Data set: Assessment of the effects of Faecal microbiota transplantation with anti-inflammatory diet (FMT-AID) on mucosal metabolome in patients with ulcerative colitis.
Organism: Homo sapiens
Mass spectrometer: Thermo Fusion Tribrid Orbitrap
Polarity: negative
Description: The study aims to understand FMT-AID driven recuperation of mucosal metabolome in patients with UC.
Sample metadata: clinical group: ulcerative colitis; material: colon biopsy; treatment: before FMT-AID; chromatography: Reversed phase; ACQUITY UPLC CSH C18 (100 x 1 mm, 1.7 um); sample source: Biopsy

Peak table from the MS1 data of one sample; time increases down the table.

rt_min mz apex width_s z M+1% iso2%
13.28 91.0137 2.7e4 11 - - -
13.28 330.8993 6.0e3 25 - - -
13.34 91.0130 4.5e4 18 - - -
13.34 162.9337 5.8e3 16 - - -
13.37 375.8440 7.5e3 18 - - -
13.40 146.9232 3.0e4 36 - - -
13.40 174.9605 8.7e3 13 - - -
13.43 488.8289 6.7e3 23 - - -
13.49 259.9097 6.5e3 14 - - -
13.49 97.9593 5.3e3 18 - - -
13.55 154.9749 1.2e4 52 - - -
13.55 165.0193 5.5e3 25 - - -
13.58 396.8913 8.3e3 38 - - -
13.58 162.9824 5.2e3 22 - - -
13.61 91.0132 3.1e4 14 - - -
13.61 112.9991 1.6e4 12 - - -
13.61 163.0611 6.2e3 11 - - -
13.64 105.0191 1.4e4 43 - - -
13.64 198.0408 7.2e3 18 - - -
13.67 305.9176 7.2e3 18 - - -
13.67 495.8460 6.0e3 16 - - -
13.70 84.9905 6.5e3 21 - - -
13.70 489.8293 5.6e3 11 - - -
13.70 172.9579 5.1e3 11 - - -
13.76 173.5397 1.0e4 18 - - -
13.76 155.0461 6.4e3 23 - - -
13.76 158.9410 5.2e3 20 - - -
13.79 90.9946 2.9e4 9 - - -
13.79 197.9632 5.1e3 11 - - -
13.82 91.0128 4.4e4 18 - - -
13.82 324.8822 7.0e3 34 - - -
13.82 146.9319 5.2e3 18 - - -
13.84 579.0275 7.7e3 27 - - -
13.87 189.8890 5.7e3 20 - - -
